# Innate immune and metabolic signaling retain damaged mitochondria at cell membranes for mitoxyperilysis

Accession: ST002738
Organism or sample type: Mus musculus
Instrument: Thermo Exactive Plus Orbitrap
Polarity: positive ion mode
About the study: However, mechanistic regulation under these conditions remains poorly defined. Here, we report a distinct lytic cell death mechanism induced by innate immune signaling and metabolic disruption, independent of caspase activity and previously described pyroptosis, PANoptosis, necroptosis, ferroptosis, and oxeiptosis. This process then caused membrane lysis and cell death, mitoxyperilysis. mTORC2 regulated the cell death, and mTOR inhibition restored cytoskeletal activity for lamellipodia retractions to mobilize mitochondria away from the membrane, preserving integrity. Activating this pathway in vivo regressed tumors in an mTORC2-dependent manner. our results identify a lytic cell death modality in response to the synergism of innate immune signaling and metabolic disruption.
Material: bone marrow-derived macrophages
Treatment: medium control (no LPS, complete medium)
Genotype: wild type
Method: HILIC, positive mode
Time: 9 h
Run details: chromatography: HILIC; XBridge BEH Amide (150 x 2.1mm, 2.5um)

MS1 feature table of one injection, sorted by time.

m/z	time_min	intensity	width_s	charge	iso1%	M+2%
138.0980	3.57	2.6e5	21	-	-	-
538.1442	3.61	1.5e6	7	-	-	-
124.0763	3.61	1.3e6	25	-	-	-
74.1131	3.61	7.8e5	23	-	-	-
109.0759	3.61	3.9e5	93	-	-	-
803.5819	3.61	2.7e5	14	1	61	-
647.4566	3.65	1.3e6	16	1	49	-
309.1808	3.69	1.5e6	7	-	-	-
371.1000	3.69	4.7e5	16	-	-	-
199.1690	3.69	3.1e5	91	-	-	-
498.8028	3.72	2.4e6	9	2	60	-
332.8705	3.72	1.1e6	11	3	53	-
640.3908	3.72	7.9e5	7	-	-	-
149.0231	3.72	7.3e5	11	-	-	-
279.1583	3.72	3.2e5	9	-	-	-
368.3874	3.76	1.7e6	16	-	-	-
442.2577	3.76	9.7e5	7	-	-	-
227.2000	3.76	4.1e5	11	-	-	-
297.0814	3.76	3.3e5	9	-	-	-
397.1997	3.76	3.2e5	9	-	-	-
195.1013	3.80	2.4e6	9	-	-	-
167.0700	3.80	1.7e6	9	-	-	-
338.2162	3.80	1.1e6	9	-	-	-
352.2318	3.80	1.1e6	11	-	-	-
280.1745	3.80	1.1e6	11	-	-	-
366.2474	3.80	8.8e5	9	-	-	-
149.0595	3.80	6.2e5	14	-	-	-
285.1298	3.80	6.1e5	7	-	-	-
340.3562	3.80	5.7e5	14	-	-	-
328.2835	3.80	5.2e5	9	-	-	-
223.0631	3.80	3.0e5	16	-	-	-
235.1686	3.80	2.8e5	43	-	-	-
74.1036	3.80	2.7e5	39	-	-	-
221.1531	3.80	1.9e5	50	-	-	-
308.2057	3.84	2.4e6	9	-	-	-
201.1231	3.84	2.3e6	9	-	-	-
354.3718	3.84	2.2e6	7	-	-	-
336.2369	3.84	1.9e6	7	-	-	-
382.4030	3.84	1.1e6	9	-	-	-
284.2938	3.84	9.8e5	14	-	-	-
